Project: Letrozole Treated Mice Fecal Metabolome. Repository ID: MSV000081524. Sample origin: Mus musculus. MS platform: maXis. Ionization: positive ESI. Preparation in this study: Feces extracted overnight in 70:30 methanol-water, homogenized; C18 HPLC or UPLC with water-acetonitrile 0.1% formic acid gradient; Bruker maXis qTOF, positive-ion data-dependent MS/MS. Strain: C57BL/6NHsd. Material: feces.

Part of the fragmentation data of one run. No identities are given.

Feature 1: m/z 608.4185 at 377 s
strong (>30%): 357.2759
medium (5-30%): 358.2783 608.4153 449.2540 412.2702 421.2755 339.2658 467.2653
weak (<5%): 599.4073 394.2588 412.7713

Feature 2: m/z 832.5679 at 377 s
strong (>30%): 440.2735 299.2550 422.2647
medium (5-30%): 441.2768 300.2589 379.2226 423.2732 442.2816

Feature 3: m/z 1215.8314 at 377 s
strong (>30%): 823.5363 824.5391
medium (5-30%): 825.5410 431.2515
weak (<5%): 821.5104

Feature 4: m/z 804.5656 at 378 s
strong (>30%): 413.2639
medium (5-30%): 414.2664 415.2786 408.3097 357.2756 433.2924 409.3095
weak (<5%): 410.3193

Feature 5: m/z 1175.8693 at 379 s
strong (>30%): 357.2773 785.5867 375.2857 783.5750 786.5941
medium (5-30%): 358.2829 784.5784 373.2722 787.5986 376.2880 765.5591 767.5851 393.3042 355.2614
weak (<5%): 768.5923 359.2817 766.5677 339.2684

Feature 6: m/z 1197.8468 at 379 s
strong (>30%): 413.2643 807.5682 415.2773
medium (5-30%): 806.5568 805.5569 414.2681 808.5746 803.5314 433.2920 804.5394 416.2794
weak (<5%): 809.5774

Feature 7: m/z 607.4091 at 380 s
strong (>30%): 410.2542 410.7570 411.2598
medium (5-30%): 357.2757 401.2463 355.2561 447.2381 337.1043 429.2297 411.7633 401.7489 402.2509 448.2359 465.2535 358.2800
weak (<5%): 365.1295

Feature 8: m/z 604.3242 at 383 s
strong (>30%): 214.0443 604.3234 413.2649
medium (5-30%): 215.0499 337.1008 431.2754
weak (<5%): 414.2733 192.0620 355.2612 365.1343 146.0555

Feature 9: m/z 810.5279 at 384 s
strong (>30%): 810.5302 337.1048
medium (5-30%): 499.3356 131.0655 415.2808 125.0979 604.3177 357.2879 365.1361 416.2839 606.8947 624.6102 808.6339 338.1175 360.2401 414.2642 385.1820 165.9121 308.1214 686.2414 271.1540 104.1020 504.2791 519.2286 477.1485 737.5051 548.1390 308.2491

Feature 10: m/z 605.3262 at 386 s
strong (>30%): 214.0448 413.2627
medium (5-30%): 605.3261 414.2672 215.0489 431.2731
weak (<5%): 337.1051

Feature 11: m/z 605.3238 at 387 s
strong (>30%): 214.0440 413.2622
medium (5-30%): 337.1056 414.2680 605.3286 431.2716 291.1845 215.0492 586.3024 293.1676 375.0633
weak (<5%): 413.9234 230.1128 176.1485 365.1288 331.1765 305.9332

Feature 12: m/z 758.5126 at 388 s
strong (>30%): 758.5108
medium (5-30%): 445.2285 337.0970
weak (<5%): 211.1699 446.2383 318.8482 365.0545 521.0825 183.1408 306.8511 527.2298 415.2661 355.2713 672.0112 190.9613 756.3947 260.1288 296.1116 723.2732 186.1027 413.2921 462.1523 560.6683 193.1167 614.3211 255.1807 275.1980 293.1284

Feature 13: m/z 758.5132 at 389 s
strong (>30%): 758.5143
weak (<5%): 184.0815 446.2500 445.2265 381.2433 320.8702 483.1898 189.1135 427.1108 104.1080 447.2671 489.3021 520.3293 415.6833 523.2269 328.6624 97.0244 339.6606 407.0725 336.2184 421.2996 637.3846 133.0953 445.1925 477.0349 628.3814 157.1289 265.1437

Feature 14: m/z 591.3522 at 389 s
strong (>30%): 335.2091 222.1250 363.2011
medium (5-30%): 116.0675 336.2101 188.1422 277.0885 251.1198 476.2914 223.1292 337.1035 365.1279 250.1245 477.2903 277.1775 266.1537 249.1827 281.1375 235.1508 464.2795 309.2480 429.1978 429.7390 229.1499 256.1790 382.1650 349.1070 277.2245

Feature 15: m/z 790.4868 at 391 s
strong (>30%): 790.4869
medium (5-30%): 788.5297 365.1284 542.3180 450.3341 104.1014 245.0877 542.8005 110.0653 491.1360 602.5356 403.3414 415.1895 652.3501 275.0532 400.9590 444.0285 505.2129 215.1651 376.7112 779.9244 338.0969 373.0729 250.8844 447.4206 226.1428 396.2370 307.0894

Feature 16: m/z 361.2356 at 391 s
strong (>30%): 105.0293 163.0732 137.0551
medium (5-30%): 138.0609 144.0892 151.0710 111.0714 106.0330 276.9187 164.0794 201.0810 269.1453 335.2314 255.0112 226.1215 265.2249 275.1692 325.2291 132.0861 305.2378 337.2105 107.0785 123.0629 247.0853
weak (<5%): 175.1044 217.1018 359.1927 277.1691

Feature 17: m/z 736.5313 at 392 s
strong (>30%): 227.1712 623.4494 397.2805 736.5314 284.1940 510.3572 298.2158 411.2928 326.2422 524.3787 398.2754 340.2598 199.1768 369.2871 552.4055
medium (5-30%): 185.1238 213.1582 595.4550 624.4550 394.3065 185.1599 578.4512 341.2631 511.3698 352.2611 479.3841 439.3254 453.3479

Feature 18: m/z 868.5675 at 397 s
strong (>30%): 868.5653 753.5162 752.5248
medium (5-30%): 865.6042 148.1119 395.2582 173.1306 184.0683 629.3960 449.0704 744.9124 411.2569 327.2208 848.8661 115.0821 866.5955 257.2124 376.2148 365.1373 261.1748 291.2151 584.6876 381.2565 562.7153 375.3049 498.3432 524.8529 328.2224

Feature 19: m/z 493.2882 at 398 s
strong (>30%): 184.0688
medium (5-30%): 155.0075 124.9962 222.1219 429.1842 98.9770 104.9036 135.1119 360.2083 431.2661 139.0773 270.1430 209.0489 370.8259 95.0772 262.9027 205.1139 195.1136 253.1236 86.0899 129.0424 210.9448 182.1124 303.1896 348.1158 379.1819 267.0542 355.2571

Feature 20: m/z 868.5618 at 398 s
strong (>30%): 868.5710 752.5187
medium (5-30%): 237.1541 640.4422 723.0753 134.0775 290.8670 564.7009 103.0718 671.4023 766.5042 724.8925 298.2059 440.3002 307.1884 626.3998 737.4952 723.7920 393.2040 454.2872 442.2095 496.2368 746.6459 557.2902 641.2416 463.3118 571.9854 662.6583

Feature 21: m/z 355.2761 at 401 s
strong (>30%): 179.0299
medium (5-30%): 180.0356 197.0372 109.0937 159.1125 169.1012 302.2020 142.0687 265.1599 126.0272 331.2240 199.1608 155.0558 200.9945 197.1253 133.0609 247.1116 259.1308 192.9709

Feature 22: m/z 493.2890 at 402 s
strong (>30%): 184.0693
medium (5-30%): 104.1013 124.9952 478.3252
weak (<5%): 313.2714

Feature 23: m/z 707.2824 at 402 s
strong (>30%): 365.1320
medium (5-30%): 366.1387 337.1014
weak (<5%): 441.2060 621.0684 367.1424 267.1513 501.1543

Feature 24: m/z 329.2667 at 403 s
strong (>30%): 149.0559 105.0299
medium (5-30%): 95.0827 121.0978 109.0987 107.0822 295.2047 91.0502 145.0958 135.1116 173.1324
weak (<5%): 146.1044 295.1698 83.0816 243.2136 311.1760 314.2695

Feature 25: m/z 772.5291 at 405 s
strong (>30%): 772.5283
weak (<5%): 337.1068

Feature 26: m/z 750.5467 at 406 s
strong (>30%): 411.2918 637.4586 524.3818 298.2111 227.1716 750.5476 340.2564 453.3389
medium (5-30%): 525.3846 496.3807 366.2719 638.4579 593.4447 479.3619 383.2977 295.2350 425.3466 412.2908 199.1750 408.3188 723.5605 592.4333 566.4201 253.1864 341.2563 229.1761 732.5341 722.5583

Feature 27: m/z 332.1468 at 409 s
strong (>30%): 149.0563 105.0291
medium (5-30%): 150.0591

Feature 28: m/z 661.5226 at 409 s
strong (>30%): 279.2311
medium (5-30%): 337.1009 297.2428 351.2446 261.2195 365.1347 135.1129 329.2659 123.1124 280.2290 243.2078 319.2222 338.1043 153.1303 197.1534 79.0490 271.2036 618.3315 175.1450 611.9346 262.2144
weak (<5%): 191.0675 366.1361 109.0951 195.1691 95.0852 289.2142 211.1551

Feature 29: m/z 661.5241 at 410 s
strong (>30%): 279.2285
medium (5-30%): 337.1038 297.2434 261.2202 351.2476 280.2312 243.2092 365.1301 347.2543 173.1300 224.1712 321.1973 139.1086
weak (<5%): 133.0947 298.2432 293.2471

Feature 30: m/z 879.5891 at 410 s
strong (>30%): 766.5424 767.5453
medium (5-30%): 326.2052 227.1352 441.3047 439.2828 555.3773 768.5496 298.2128 423.2946 87.0970 551.3828 554.3842 228.1376 550.2690 442.3092 409.2963 469.2979 357.2209 449.8056 501.3173 523.3355 705.4869 185.1665
weak (<5%): 327.2101 615.3719 436.7786 463.3277

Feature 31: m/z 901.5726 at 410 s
strong (>30%): 901.5801
medium (5-30%): 501.3127 403.2953 468.3179 388.1388
weak (<5%): 855.4278 366.1484 593.4392 133.1031 448.1518 395.3547 331.1837 772.1938 594.3813 471.2891 455.3122 763.8293 526.2704 439.1830 632.4299 638.1182 676.8521 865.2369 280.1499 541.1313 295.2293 500.3636 190.1207

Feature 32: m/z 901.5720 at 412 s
strong (>30%): 901.5716
medium (5-30%): 337.1114 499.3646 131.0672 492.2505 115.0738 210.1499 175.1187 501.2902 365.1373 898.5100 351.2238 628.4297
weak (<5%): 175.1347 446.2395 279.2314 618.2649 371.2549 483.3198 156.0432 366.2164 468.3255 813.1630 855.4387 490.2839 595.3156 619.8328 497.3391

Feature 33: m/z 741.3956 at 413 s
strong (>30%): 337.1023
medium (5-30%): 338.1057 427.2814
weak (<5%): 428.2823

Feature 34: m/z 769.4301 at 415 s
strong (>30%): 365.1351
medium (5-30%): 337.0979 366.1377 427.2794 442.2042 350.2288 453.1143 104.1157 240.1462 367.1360 372.2564 680.2560 321.1281 555.2619 356.2694 218.1562 390.2234 183.0448 275.1981 195.0967 214.0885 362.1132 406.2217 456.8626 625.8727 459.2410 471.2831 365.2947

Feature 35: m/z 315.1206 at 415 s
strong (>30%): 105.0284 149.0558
medium (5-30%): 106.0318 150.0592
weak (<5%): 95.0842 154.0629

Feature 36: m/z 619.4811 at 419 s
strong (>30%): 321.2365 357.2464
medium (5-30%): 322.2403 619.4789 358.2466 339.2358 359.2520

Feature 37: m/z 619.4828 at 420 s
strong (>30%): 321.2358 357.2449
medium (5-30%): 322.2400 619.4794 339.2356 358.2472 359.2497

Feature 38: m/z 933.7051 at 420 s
strong (>30%): 635.4558 355.2141 636.4558
medium (5-30%): 337.2082 356.2192 453.3170 637.4694 373.2256 491.2913 635.7218 489.7966 638.4532 585.2888 575.7578
weak (<5%): 636.3544 375.2964 505.2040 639.4421 446.3043 633.2109 635.5583 292.9594 544.3323 247.2328 454.3166 472.3242

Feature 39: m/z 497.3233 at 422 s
strong (>30%): 497.3247 155.0063
medium (5-30%): 327.2895 98.9779 145.1054 184.0853 247.0576 98.9374 161.0061 406.7648 121.1024 225.2134 216.1652 495.3384 205.1215 438.2466 177.0454 124.9916 231.1031 185.1322 351.2197 302.1693 304.2154 378.1952 397.2916 110.0838 135.1017 207.0947

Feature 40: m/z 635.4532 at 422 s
strong (>30%): 337.1029 355.2147
medium (5-30%): 338.1051 337.2043 321.2311 319.2149 365.1291 356.2312 339.1060 338.2053
weak (<5%): 169.0260 366.1246 295.1498

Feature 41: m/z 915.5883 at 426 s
strong (>30%): 915.5897
medium (5-30%): 412.3272 366.1400
weak (<5%): 620.4726 131.0695 419.2204 543.2197 337.1065 477.2538 521.3009 385.3533 432.3867 476.8130 318.8448 517.2854 175.1325 884.5356 614.2599 752.5435 440.9622 615.3036 297.1834 435.2365 319.1586 899.0068 484.2490 495.3078 848.3728

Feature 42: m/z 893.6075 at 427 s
strong (>30%): 780.5627 781.5588
medium (5-30%): 340.2245 554.3911 555.3873 227.1417 667.4775 453.3084 310.2066 341.2206 227.1678 782.5621 337.1056 766.5549 312.2252 313.2328 893.6021 135.1128 465.3177 425.1220 464.1639 649.4437 536.3946 144.0711 205.1540 431.2877 86.0927 785.4996

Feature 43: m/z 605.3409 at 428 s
strong (>30%): 337.1013
medium (5-30%): 291.2267 338.1062

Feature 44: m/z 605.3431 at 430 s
strong (>30%): 337.1036
medium (5-30%): 338.1069 291.2281
weak (<5%): 537.1317 206.1816

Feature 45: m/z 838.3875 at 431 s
strong (>30%): 838.3866
medium (5-30%): 244.1313 262.1398 277.1190 447.2040 461.1352 263.1422
weak (<5%): 835.4286 245.1311 484.3633 373.2157 396.2296 164.9213 276.1173 735.0258 149.1246 836.0367 262.1062 398.2100 247.1422 295.2217 248.1452 361.2348 605.1218 198.9720 443.2404 294.1304 441.3352

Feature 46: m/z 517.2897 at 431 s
strong (>30%): 515.3155 251.0225
medium (5-30%): 194.9983 425.2419 173.0782 166.9244 203.1690 303.2481 109.0989 515.3773 491.2892 202.0707 253.2427 484.2638 459.2906 353.2555 176.9875 224.1039 355.2134 213.0104 247.0928 418.0748 338.0965 239.1734 263.2130 411.2572 147.1159 184.1025

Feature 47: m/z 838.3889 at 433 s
strong (>30%): 429.2978 430.3000
medium (5-30%): 838.3834 432.3270 365.1382 447.3054 431.3127 371.2828 243.2065 521.3021 372.2920 539.2866 240.8493 426.8509 245.1437 466.1799 279.2427 794.5673 434.3831 473.3686 225.0289 679.1920 719.4037 435.2521 269.1979 355.2601 409.2306 521.2682

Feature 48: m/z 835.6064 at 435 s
strong (>30%): 429.2970
medium (5-30%): 430.2978 447.3065 431.3113 429.3576 371.2864 337.1072 262.1385 490.2088 787.1893 541.3152
weak (<5%): 149.1257 403.0537 226.9496 372.3060 526.3195 375.1958 428.2011 191.1851 484.3130 429.2383

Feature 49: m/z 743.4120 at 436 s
strong (>30%): 337.1064
medium (5-30%): 338.1013 259.2014 545.3134 465.2910 321.2366 236.9362 299.1583 429.3089 117.0645 562.1020 684.2733 337.2007 482.3343 430.2831 432.2884 240.0985 582.1466 382.8043 147.0671 598.3766 191.1294 136.0654 429.2568 445.1090 210.0963 335.2323 417.1943

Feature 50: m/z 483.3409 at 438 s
strong (>30%): 483.3435
medium (5-30%): 151.0691 342.3017 341.3061 152.0751 451.2582 310.3097 147.1158 452.2911 167.0202 355.6726 165.0859 341.3349 375.2502 394.7146 275.1972 109.0622 164.9178 111.1100 463.2479 209.0368 108.0763 205.1903 206.1214 344.3136
weak (<5%): 174.0565 419.2302 209.1858

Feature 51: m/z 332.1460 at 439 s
strong (>30%): 105.0291 149.0557
medium (5-30%): 150.0583 106.0305
weak (<5%): 77.0339
